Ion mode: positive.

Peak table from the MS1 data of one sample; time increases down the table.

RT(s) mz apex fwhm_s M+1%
975 158.964 1.2e1 5 -
975 507.456 6.1e0 5 -
976 568.577 3.5e1 4 -
976 548.529 3.1e1 5 -
976 511.496 1.3e1 4 -
976 494.476 1.1e1 5 -
976 679.653 7.1e0 5 -
976 251.186 7.1e0 5 -
976 536.521 2.6e1 6 -
976 315.183 7.9e0 3 -
976 114.014 7.1e0 6 -
977 588.554 1.9e1 8 -
977 607.597 1.7e1 7 -
977 215.130 1.4e1 4 -
977 163.992 9.1e0 6 -
977 586.517 9.1e0 4 -
977 102.128 3.0e1 26 -
977 616.580 2.3e1 6 -
977 700.662 1.5e1 6 -
978 620.614 3.6e1 10 -
978 618.594 3.2e1 12 -
978 636.646 2.3e1 4 -
978 170.096 1.8e1 5 -
978 284.908 1.8e1 5 -
978 513.522 9.1e0 4 -
978 243.891 2.8e1 5 -
979 564.545 3.1e1 9 -
979 223.986 2.7e1 6 -
979 186.980 2.4e1 7 -
979 542.552 1.2e1 5 -
979 663.474 1.1e1 2 -
979 147.928 9.1e0 5 -
979 538.534 2.8e1 10 -
979 102.079 1.9e1 4 -
979 113.013 1.5e1 9 -
979 105.956 1.5e1 7 -
979 575.550 1.0e1 5 -
979 422.357 8.1e0 5 -
979 518.456 8.1e0 5 -
979 481.473 5.1e0 2 -
980 588.547 2.2e1 5 -
980 607.586 1.9e1 5 -
980 635.650 1.2e1 4 -
980 550.536 2.7e1 5 -
980 567.557 1.9e1 4 -
980 171.153 1.2e1 5 -
980 670.616 1.1e1 6 -
980 532.482 1.1e1 4 -
981 648.637 2.7e1 5 -
981 609.603 1.6e1 8 -
981 506.480 1.1e1 5 -
981 533.478 1.0e1 7 -
981 693.703 6.1e0 4 -
981 535.498 1.1e1 6 -
982 540.531 2.1e1 4 -
982 215.129 1.7e1 4 -
982 569.586 1.5e1 4 -
982 927.245 1.4e1 7 -
982 149.028 1.1e1 8 -
982 495.478 1.0e1 2 -
982 696.686 8.9e0 3 -
982 140.997 3.0e1 7 -
982 634.618 2.6e1 3 -
982 145.954 1.6e1 10 -
982 391.275 1.4e1 5 -
983 608.622 2.5e1 4 -
983 339.343 2.0e1 3 -
983 556.558 1.2e1 4 -
983 497.473 1.0e1 5 -
983 163.989 6.1e0 4 -
983 566.559 2.9e1 5 -
983 650.647 2.1e1 3 33
983 630.588 2.0e1 4 -
983 470.472 1.1e1 4 -
983 706.711 9.1e0 3 -
983 101.506 8.1e0 4 -
984 140.963 1.8e1 9 -
984 498.503 1.7e1 8 -
984 147.934 1.7e1 4 -
984 635.624 1.3e1 4 -
984 707.495 1.0e1 5 -
984 592.577 4.3e1 13 -
984 526.541 2.3e1 5 -
984 523.491 9.1e0 3 -
984 287.899 7.1e0 5 -
985 578.574 2.8e1 4 -
985 632.610 2.2e1 9 -
985 217.109 2.2e1 5 -
985 157.085 1.4e1 6 -
985 594.596 3.9e1 6 -
985 273.167 3.4e1 6 -
985 102.131 3.4e1 7 -
985 662.661 2.0e1 11 -
985 236.164 8.0e0 4 -
986 664.679 1.4e1 6 -
986 124.086 1.3e1 8 -
986 142.994 1.2e1 4 -
986 1199.763 1.1e1 4 -
986 129.987 1.0e1 5 -
986 540.552 2.1e1 4 -
